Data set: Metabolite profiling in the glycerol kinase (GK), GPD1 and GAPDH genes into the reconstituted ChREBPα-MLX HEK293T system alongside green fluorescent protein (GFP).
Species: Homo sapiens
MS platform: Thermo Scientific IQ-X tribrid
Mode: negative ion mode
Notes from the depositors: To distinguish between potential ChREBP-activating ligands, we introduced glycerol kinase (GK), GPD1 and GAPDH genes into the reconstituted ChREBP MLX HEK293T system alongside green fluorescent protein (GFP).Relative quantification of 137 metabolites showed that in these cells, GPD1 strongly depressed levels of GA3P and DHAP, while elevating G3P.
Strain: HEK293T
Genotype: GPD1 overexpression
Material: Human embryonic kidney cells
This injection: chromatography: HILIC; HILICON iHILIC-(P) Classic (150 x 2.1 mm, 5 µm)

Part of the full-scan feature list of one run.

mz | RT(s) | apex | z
356.989 | 578 | 1.6e4 | -
295.807 | 578 | 1.4e4 | -
136.892 | 578 | 1.4e4 | -
103.999 | 578 | 1.4e4 | -
306.898 | 578 | 1.3e4 | -
266.958 | 578 | 1.3e4 | -
289.068 | 579 | 3.7e4 | -
134.895 | 579 | 3.7e4 | -
643.116 | 579 | 3.6e4 | 1
194.917 | 579 | 2.4e4 | -
321.055 | 579 | 2.4e4 | -
196.885 | 579 | 2.2e4 | -
96.965 | 579 | 2.0e4 | -
603.955 | 579 | 1.7e4 | -
402.010 | 581 | 1.8e5 | 1
79.957 | 581 | 1.6e5 | -
196.931 | 581 | 5.8e4 | -
195.927 | 581 | 5.5e4 | -
97.959 | 581 | 5.4e4 | -
232.883 | 581 | 5.3e4 | -
387.035 | 581 | 5.3e4 | -
124.007 | 581 | 5.2e4 | -
134.916 | 581 | 4.6e4 | -
176.917 | 581 | 4.2e4 | -
271.057 | 581 | 3.6e4 | -
118.942 | 581 | 3.3e4 | -
216.909 | 581 | 3.1e4 | -
499.978 | 581 | 3.0e4 | -
96.964 | 582 | 5.7e4 | -
96.965 | 582 | 2.7e4 | -
686.041 | 582 | 1.6e4 | -
132.868 | 582 | 1.3e4 | -
293.534 | 584 | 3.1e4 | 2
252.915 | 584 | 1.7e4 | -
268.974 | 585 | 1.5e4 | -
275.088 | 587 | 1.3e5 | 1
243.062 | 589 | 3.2e4 | -
132.030 | 590 | 2.0e4 | -
247.057 | 592 | 2.2e5 | 1
229.046 | 592 | 1.8e5 | 1
